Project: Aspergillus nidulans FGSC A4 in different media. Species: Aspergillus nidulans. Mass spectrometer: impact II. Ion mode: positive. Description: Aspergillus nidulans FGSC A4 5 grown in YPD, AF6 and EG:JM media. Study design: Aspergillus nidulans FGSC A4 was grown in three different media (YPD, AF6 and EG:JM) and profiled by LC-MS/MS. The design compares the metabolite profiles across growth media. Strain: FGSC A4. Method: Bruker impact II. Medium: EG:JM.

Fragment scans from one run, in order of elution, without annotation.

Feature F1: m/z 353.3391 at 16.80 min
- over 70%: 311.3104 329.3211
- 10 to 30%: 312.3131 330.3236
- up to 10%: 127.0879 157.1359 171.1508 185.1666 199.1831 213.1985 227.2150 231.2102 241.2293 251.2695 255.2453 259.2415 281.2625 309.2950 313.3102 331.3214 347.3306 353.3395

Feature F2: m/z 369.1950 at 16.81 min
- over 70%: 130.1536 139.9906 141.9649 184.0115 190.8660 249.9042 263.8229 277.9261
- 30 to 70%: 113.9709 144.9525 151.1076 172.9174 173.0859 212.9609 228.2276 231.0479 238.8983 250.0896 274.9483 284.9742 287.8497 336.8675

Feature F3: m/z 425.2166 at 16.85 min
- over 70%: 131.9230 149.0177 169.9982 184.0129
- 30 to 70%: 115.9487 133.0443 142.0009 198.0280 212.0445 219.0118 231.8979 233.1483 237.9271 239.0724 240.0761 244.8799 249.8494 265.1427 275.9907 295.1931 310.1553 313.2061

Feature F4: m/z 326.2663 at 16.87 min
- over 70%: 279.0901 285.2757
- 30 to 70%: 174.9869 183.0958 242.7962 286.2792
- 10 to 30%: 158.9553 165.0853 184.0996 225.9669 243.8035 244.7972 250.9986 260.8103 262.9956 265.2480 267.2629 280.0914 285.8205 289.1992 311.3091 313.2692

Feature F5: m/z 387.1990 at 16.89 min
- over 70%: 149.0175
- 30 to 70%: 167.0271
- 10 to 30%: 129.0497 197.0139 240.0776 243.1965 251.9089 254.0920 261.8471 268.1100 274.0109 276.8896 287.8339 309.1664 325.2898 344.8842 369.2111
- up to 10%: 242.8363 286.8732 294.1407 348.0329 383.1989

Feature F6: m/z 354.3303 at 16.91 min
- over 70%: 127.0880 236.8911
- 30 to 70%: 123.9182 125.1243 129.1030 166.9393 173.1107 177.1200 177.9436 177.9863 192.0182 199.9747 201.0108 208.0414 215.8974 245.0738 251.0085 252.8250 256.2582 262.8335 272.0333 279.0854

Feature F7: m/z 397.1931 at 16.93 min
- over 70%: 310.1571
- 30 to 70%: 141.9535 266.1644
- 10 to 30%: 161.9839 169.9967 184.0127 188.0076 224.1177 227.1962 282.1234 311.1602 313.1614 314.1679 315.1575 329.1741 331.1745 336.1722 336.1925 337.1826 370.7621 377.3243 397.1905

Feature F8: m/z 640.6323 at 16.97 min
- over 70%: 311.3113 329.3216
- 30 to 70%: 119.0282 133.0438 149.0384 312.3123
- 10 to 30%: 134.0426 178.9999 181.1889 227.2158 241.2288 282.2645 295.2756 309.2928 313.2884 313.3131 330.3258 337.1740 338.1830 371.3132 605.4285 640.6334

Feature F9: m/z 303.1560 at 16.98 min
- over 70%: 262.8526 282.2753
- 30 to 70%: 113.0541 131.0755 172.8582 173.0869 190.8663 200.8628 204.9314 217.9553 226.8687 227.1964 247.2378 258.2495 259.2497 265.2492 266.2522 283.1748 283.2630 284.2892
- 10 to 30%: 177.9643 221.9586

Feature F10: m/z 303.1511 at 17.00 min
- over 70%: 265.2498 282.2787 284.2924
- 30 to 70%: 113.0531 131.0761 173.0874 191.0975 221.9543 227.1969 247.2375 262.8542 263.8619 283.2585 283.2768
- 10 to 30%: 138.1294 172.8575 199.1627 217.9518 257.2427 259.8436 267.8968 283.1717

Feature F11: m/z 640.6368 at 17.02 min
- over 70%: 640.6328
- 10 to 30%: 311.3114
- up to 10%: 149.0379 312.3149 313.3077 329.3208 330.3249 331.3013 356.0667 371.3139 387.3110 388.3085 405.3215 406.3226 507.3160 557.0629 597.2179 605.4256 606.4323 609.4220 622.4736 638.2620

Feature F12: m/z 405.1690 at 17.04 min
- over 70%: 310.1567 328.1656 387.2069
- 30 to 70%: 212.0444 226.0615 240.0749 346.1787 347.2039 369.1928
- 10 to 30%: 165.0466 198.0299 267.1685 268.1083 282.1250 293.0385 294.7995 326.1695 364.1892 367.1947 381.1733 386.2443 387.3121
